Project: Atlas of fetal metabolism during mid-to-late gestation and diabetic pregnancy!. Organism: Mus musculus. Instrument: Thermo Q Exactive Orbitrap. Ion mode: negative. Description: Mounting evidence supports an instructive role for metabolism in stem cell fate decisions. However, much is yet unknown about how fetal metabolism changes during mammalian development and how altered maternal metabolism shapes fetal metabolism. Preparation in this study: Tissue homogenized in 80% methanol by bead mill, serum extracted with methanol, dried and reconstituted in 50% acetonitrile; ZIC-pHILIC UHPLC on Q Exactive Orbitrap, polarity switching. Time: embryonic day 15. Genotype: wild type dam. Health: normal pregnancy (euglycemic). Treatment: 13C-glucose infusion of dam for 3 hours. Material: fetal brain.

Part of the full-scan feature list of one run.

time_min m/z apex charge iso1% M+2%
18.96 194.948 1.1e5 - - -
18.96 558.709 9.3e4 - - -
18.96 538.725 8.5e4 - - -
18.96 160.955 8.4e4 - - -
18.96 636.683 8.4e4 - - -
18.96 574.683 8.3e4 1 23 56
18.96 98.947 8.3e4 - - -
18.96 116.963 8.0e4 - - -
18.96 416.762 7.2e4 - - -
18.96 236.899 6.9e4 - - -
18.96 498.707 6.8e4 - - -
18.96 236.872 6.7e4 - - -
18.96 620.709 6.6e4 - - -
18.96 236.870 6.3e4 - - -
18.96 160.953 6.3e4 - - -
18.96 159.964 6.2e4 - - -
18.96 432.735 5.8e4 - - -
18.96 340.811 5.7e4 - - -
18.96 522.751 5.5e4 - - -
18.96 612.638 5.4e4 - - -
18.96 638.681 5.1e4 - - -
18.96 182.909 4.9e4 - - -
18.96 401.782 4.5e4 - - -
18.96 119.000 4.4e4 - - -
18.96 440.768 4.2e4 - - -
18.96 176.937 4.2e4 - - -
18.96 115.015 4.1e4 - - -
18.96 560.707 4.0e4 - - -
18.96 154.908 3.8e4 - - -
18.96 236.823 3.8e4 - - -
18.96 660.663 3.7e4 - - -
18.96 296.822 3.6e4 - - -
18.96 114.979 3.6e4 - - -
18.96 586.672 3.2e4 - - -
18.96 238.884 3.2e4 - - -
18.96 303.824 3.1e4 - - -
18.96 340.828 2.9e4 - - -
18.96 585.673 2.8e4 - - -
18.96 139.992 2.8e4 - - -
18.96 240.862 2.6e4 - - -
18.96 197.920 2.6e4 - - -
18.96 736.639 2.6e4 - - -
18.96 614.636 2.6e4 - - -
18.96 118.970 2.5e4 - - -
18.96 714.592 2.5e4 - - -
18.96 378.767 2.5e4 - - -
18.96 125.958 2.3e4 - - -
18.96 552.674 2.2e4 - - -
18.96 139.955 2.1e4 - - -
18.96 617.672 2.1e4 - - -
18.96 144.954 2.1e4 - - -
18.96 363.827 1.8e4 - - -
19.02 116.944 2.0e5 - - -
19.02 536.727 2.0e5 - - -
19.02 232.904 1.1e5 - - -
19.02 172.915 1.1e5 - - -
19.02 100.963 6.7e4 - - -
19.02 160.927 6.3e4 - - -
19.02 116.941 6.2e4 - - -
19.02 72.962 6.2e4 - - -
19.02 202.916 6.1e4 - - -
19.02 514.681 5.6e4 - - -
19.02 202.900 5.0e4 - - -
19.02 198.875 5.0e4 - - -
19.02 196.924 4.8e4 - - -
19.02 634.620 4.4e4 - - -
19.02 116.976 3.9e4 - - -
19.02 154.894 3.6e4 - - -
19.02 314.849 3.4e4 - - -
19.02 508.731 3.1e4 - - -
19.02 138.990 3.0e4 - - -
19.02 222.019 3.0e4 - - -
19.02 628.663 3.0e4 - - -
19.02 150.945 2.8e4 - - -
19.02 276.894 2.7e4 - - -
19.02 578.684 2.7e4 - - -
19.02 517.716 2.6e4 - - -
19.02 760.619 2.6e4 - - -
19.02 758.620 2.6e4 - - -
19.02 357.792 2.5e4 - - -
19.02 666.652 2.5e4 - - -
19.02 160.920 2.5e4 - - -
19.02 524.704 2.4e4 - - -
19.02 718.601 2.3e4 - - -
19.02 302.856 2.1e4 - - -
19.02 95.974 2.0e4 - - -
19.02 234.902 1.9e4 - - -
19.02 738.637 1.6e4 - - -
19.02 194.935 1.6e4 - - -
19.02 489.753 1.5e4 - - -
19.08 116.975 7.2e4 - - -
19.08 266.009 6.0e4 - - -
19.08 116.966 5.9e4 - - -
19.08 184.951 2.6e4 - - -
19.08 72.976 2.4e4 - - -
19.08 627.664 2.2e4 - - -
19.08 160.934 2.2e4 - - -
19.08 836.529 2.2e4 - - -
19.08 72.964 2.1e4 - - -
19.08 525.704 2.1e4 - - -
19.08 160.975 1.9e4 - - -
19.08 237.133 1.8e4 - - -
19.08 72.971 1.7e4 - - -
19.08 158.936 1.7e4 - - -
19.14 116.945 1.6e5 - - -
19.14 116.950 5.8e4 - - -
19.14 116.968 4.3e4 - - -
19.14 567.695 3.1e4 - - -
19.14 796.577 2.8e4 - - -
19.20 116.991 1.6e5 - - -
19.20 183.028 7.0e4 - - -
19.20 72.984 4.7e4 - - -
19.20 636.650 2.2e4 - - -
19.20 498.736 1.5e4 - - -
19.25 497.740 2.8e4 - - -
19.25 566.695 2.3e4 - - -
19.43 182.936 9.3e4 - - -
19.43 182.987 8.8e4 - - -
19.43 182.979 2.8e4 - - -
19.43 94.969 2.0e4 - - -
19.43 496.752 1.3e4 - - -
19.43 178.902 1.3e4 - - -
19.48 184.951 2.4e4 - - -
19.48 534.707 1.3e4 - - -
19.54 194.935 1.2e4 - - -
19.60 183.030 3.5e4 - - -
19.66 182.982 2.7e4 - - -
19.66 117.953 1.5e4 - - -
19.66 514.708 1.3e4 - - -
19.72 184.934 2.0e4 - - -
19.72 380.821 2.0e4 - - -
19.72 396.794 1.9e4 - - -
19.72 370.803 1.8e4 - - -
19.72 336.807 1.7e4 - - -
19.72 470.759 1.5e4 - - -
19.72 403.920 1.3e4 - - -
19.72 272.836 1.2e4 - - -
19.77 392.773 1.6e4 - - -
19.77 504.780 1.4e4 - - -
19.83 254.862 4.4e4 - - -
19.83 298.875 3.3e4 - - -
19.83 294.850 2.2e4 - - -
19.83 266.892 1.9e4 - - -
19.83 182.949 1.7e4 - - -
19.83 94.968 1.6e4 - - -
19.83 184.968 1.5e4 - - -
19.83 324.854 1.4e4 - - -
19.83 161.943 1.2e4 - - -
19.89 182.896 5.5e4 - - -
19.89 482.759 1.4e4 - - -
19.89 442.767 1.4e4 - - -
19.89 103.997 1.3e4 - - -
19.89 458.798 1.2e4 - - -
19.95 210.925 5.4e4 - - -
19.95 304.868 5.1e4 - - -
19.95 216.930 4.8e4 - - -
19.95 278.876 2.9e4 - - -
19.95 376.798 2.8e4 - - -
19.95 320.833 2.0e4 - - -
19.95 448.788 1.9e4 - - -
19.95 192.914 1.5e4 - - -
19.95 365.965 1.5e4 - - -
19.95 426.806 1.5e4 - - -
19.95 426.794 1.4e4 - - -
19.95 280.874 1.2e4 - - -
19.95 94.954 1.2e4 - - -
20.01 326.850 7.2e4 - - -
20.01 360.824 2.7e4 - - -
20.01 282.902 2.5e4 - - -
20.01 366.842 2.5e4 - - -
20.01 222.909 2.5e4 - - -
20.01 250.917 2.4e4 - - -
20.01 338.843 1.3e4 - - -
20.01 364.847 1.2e4 - - -
20.01 466.787 1.2e4 - - -
20.07 270.892 4.8e4 - - -
20.07 370.851 2.6e4 - - -
20.07 344.850 2.3e4 - - -
20.07 304.859 1.8e4 - - -
20.07 327.983 1.6e4 - - -
20.07 352.839 1.3e4 - - -
20.07 358.845 1.2e4 - - -
20.13 244.904 1.1e5 - - -
20.13 238.888 5.7e4 - - -
20.13 183.030 4.5e4 - - -
20.13 310.876 4.4e4 - - -
20.13 330.858 2.3e4 - - -
20.13 206.910 2.0e4 - - -
20.13 392.833 1.9e4 - - -
20.13 174.917 1.4e4 - - -
20.13 240.920 1.3e4 - - -
20.13 240.888 1.3e4 - - -
20.13 287.991 1.2e4 - - -
20.18 288.894 2.7e4 - - -
20.18 350.868 1.6e4 - - -
20.18 322.870 1.5e4 - - -
20.18 310.884 1.4e4 - - -
20.18 292.874 1.3e4 - - -
20.24 118.007 1.5e4 - - -
20.36 182.987 6.3e4 - - -
20.36 182.996 2.1e4 - - -
20.42 183.027 5.5e4 - - -
20.42 266.928 2.4e4 - - -
20.48 78.957 1.6e4 - - -
20.65 184.929 1.8e4 - - -
20.65 316.891 1.3e4 - - -
20.71 120.971 1.8e5 - - -
20.71 140.976 8.5e4 - - -
20.71 171.959 1.5e4 - - -
20.77 182.898 3.8e4 - - -
20.77 376.859 3.0e4 - - -
20.83 134.984 6.3e4 - - -
20.83 118.950 1.6e4 - - -
20.88 182.937 8.6e4 - - -
20.88 94.969 1.6e4 - - -
20.94 234.943 3.7e4 - - -
20.94 178.974 2.7e4 - - -
21.00 294.910 4.3e4 - - -
21.00 276.900 2.0e4 - - -
21.00 312.900 1.8e4 - - -
21.06 194.951 1.2e5 - - -
21.06 336.866 2.7e4 - - -
21.06 232.948 1.9e4 - - -
21.06 173.968 1.3e4 - - -
21.06 165.942 1.2e4 - - -
21.12 182.956 7.5e4 - - -
21.17 254.918 1.5e5 - - -
21.23 250.946 2.3e5 - - -
21.23 200.956 6.0e4 - - -
21.29 354.877 5.5e4 - - -
21.29 296.881 1.8e4 - - -
21.29 166.060 1.3e4 - - -
21.41 198.948 1.6e4 - - -
21.41 315.884 1.5e4 - - -
21.46 194.963 2.0e4 - - -
21.46 292.915 1.9e4 - - -
21.46 328.886 1.7e4 - - -
21.58 158.942 1.9e4 - - -
21.58 388.852 1.5e4 - - -
21.58 181.957 1.3e4 - - -
21.64 183.029 4.2e4 - - -
21.64 251.946 2.5e4 - - -
21.64 232.936 1.2e4 - - -
21.70 182.934 8.1e4 - - -
21.70 276.925 1.7e4 - - -
21.70 224.914 1.4e4 - - -
21.75 182.987 6.8e4 - - -
21.75 123.945 2.8e4 - - -
21.75 105.934 2.3e4 - - -
21.75 300.903 1.3e4 - - -
21.81 192.974 1.8e4 - - -
21.81 447.994 1.4e4 - - -
21.81 206.936 1.2e4 - - -
21.93 154.958 5.8e4 - - -
21.93 152.982 2.5e4 - - -
22.04 154.971 3.6e4 - - -
22.04 254.930 1.9e4 - - -
22.10 158.974 2.2e4 - - -
22.10 312.909 1.3e4 - - -
22.16 212.949 2.0e4 - - -
22.16 234.931 1.7e4 - - -
22.16 300.915 1.4e4 - - -
22.27 94.970 1.3e4 - - -
22.33 138.981 1.5e4 - - -
22.33 370.891 1.3e4 - - -
22.33 410.834 1.2e4 - - -
22.33 256.915 1.2e4 - - -
22.39 168.959 3.9e4 - - -
22.39 252.943 2.4e4 - - -
22.39 330.920 1.6e4 - - -
22.44 176.940 2.2e4 - - -
22.44 255.917 1.8e4 - - -
22.44 372.875 1.6e4 - - -
22.44 288.069 1.5e4 - - -
22.50 176.934 5.3e4 - - -
22.50 243.979 3.5e4 - - -
22.56 132.983 1.6e4 - - -
22.62 90.970 2.3e5 - - -
22.62 140.964 1.2e5 1 12 13
22.62 74.992 6.3e4 - - -
22.62 134.959 5.3e4 - - -
22.62 148.960 3.2e4 - - -
22.62 305.993 2.2e4 - - -
22.62 188.953 2.0e4 - - -
22.62 214.932 1.9e4 - - -
22.62 190.917 1.7e4 - - -
22.62 133.017 1.5e4 - - -
22.62 172.975 1.3e4 - - -
22.62 150.936 1.3e4 - - -
22.62 112.934 1.3e4 - - -
22.67 156.941 2.2e5 - - -
22.67 122.966 2.1e5 - - -
22.67 222.914 1.2e5 - - -
22.67 184.966 1.1e5 - - -
22.67 180.957 9.6e4 - - -
22.67 246.929 5.8e4 - - -
22.67 136.050 5.1e4 - - -
22.67 83.023 5.0e4 - - -
22.67 125.034 4.4e4 - - -
22.67 114.950 4.1e4 - - -
22.67 122.034 3.9e4 - - -
22.67 262.906 3.1e4 - - -
22.67 268.070 2.8e4 - - -
22.67 256.889 2.7e4 - - -
22.67 328.877 2.7e4 - - -
22.67 107.023 2.6e4 - - -
22.67 113.034 2.6e4 - - -
22.67 306.896 2.2e4 - - -
22.67 97.039 2.1e4 - - -
22.67 166.060 2.0e4 - - -
22.67 114.018 1.9e4 - - -
22.67 110.034 1.9e4 - - -
22.67 290.016 1.8e4 - - -
22.67 99.018 1.7e4 - - -
22.67 152.045 1.6e4 - - -
22.67 288.885 1.5e4 - - -
22.67 139.050 1.4e4 - - -
22.67 168.947 1.3e4 - - -
22.67 115.050 1.3e4 - - -
22.67 240.021 1.2e4 - - -
22.73 188.938 1.7e5 - - -
22.73 106.039 1.5e5 - - -
22.73 228.931 1.1e5 - - -
22.73 109.039 8.8e4 - - -
22.73 166.956 7.3e4 - - -
22.73 206.948 6.8e4 - - -
22.73 312.010 5.2e4 - - -
22.73 162.959 5.0e4 - - -
22.73 148.050 3.8e4 - - -
22.73 294.902 3.6e4 - - -
22.73 134.034 3.4e4 - - -
22.73 132.055 3.1e4 - - -
22.73 272.017 3.1e4 - - -
22.73 163.061 2.5e4 - - -
22.73 175.061 2.1e4 - - -
22.73 91.029 2.0e4 - - -
22.73 107.035 1.8e4 - - -
22.73 124.050 1.8e4 - - -
22.73 334.894 1.7e4 - - -
22.73 185.026 1.7e4 - - -
22.73 105.044 1.7e4 - - -
22.73 120.055 1.6e4 - - -
22.73 82.028 1.6e4 - - -
22.73 95.023 1.6e4 - - -
22.73 150.066 1.3e4 - - -
22.78 183.029 4.8e4 - - -
22.78 377.981 2.4e4 - - -
22.78 117.927 1.8e4 - - -
22.78 312.913 1.5e4 - - -
22.78 235.133 1.3e4 - - -
22.84 325.183 2.2e5 1 20 -
22.84 328.923 1.8e5 1 16 -
22.84 116.927 1.8e5 - - -
22.84 194.904 1.7e5 - - -
22.84 297.152 9.5e4 1 15 -
22.84 314.884 8.6e4 - - -
22.84 339.198 5.4e4 1 28 -
22.84 290.028 4.8e4 - - -
22.84 332.895 3.9e4 - - -
22.84 292.191 3.3e4 - - -
22.84 414.843 3.2e4 - - -
22.84 272.882 2.2e4 - - -
22.84 264.159 1.9e4 - - -
22.84 233.923 1.9e4 - - -
22.84 311.294 1.7e4 - - -
22.84 316.043 1.6e4 - - -
22.84 436.824 1.4e4 - - -
22.84 520.807 1.3e4 - - -
22.89 311.167 2.4e5 1 18 5
22.89 406.900 1.4e5 1 21 12
22.89 154.946 1.3e5 - - -
22.89 232.923 1.1e5 - - -
22.89 173.956 9.3e4 1 15 -
22.89 174.953 6.3e4 - - -
22.89 235.120 6.0e4 - - -
22.89 392.861 4.1e4 - - -
22.89 134.971 4.1e4 - - -
22.89 318.903 3.5e4 - - -
22.89 94.968 2.7e4 - - -
22.89 195.904 2.6e4 - - -
22.89 316.906 2.6e4 - - -
22.89 221.153 2.5e4 - - -
22.89 207.010 2.3e4 - - -
22.89 430.869 1.7e4 - - -
22.89 276.195 1.6e4 - - -
22.89 299.258 1.5e4 - - -
22.89 525.971 1.4e4 - - -
22.89 155.945 1.3e4 - - -
22.89 498.826 1.3e4 - - -
22.94 490.872 1.1e5 1 13 80
22.94 189.130 6.8e4 - - -
22.94 488.875 5.5e4 - - -
22.94 494.866 4.1e4 - - -
22.94 226.180 3.9e4 - - -
22.94 208.933 3.5e4 - - -
22.94 485.131 2.6e4 - - -
22.94 310.901 1.9e4 - - -
22.94 499.147 1.9e4 - - -
22.94 361.258 1.8e4 - - -
22.94 156.953 1.6e4 - - -
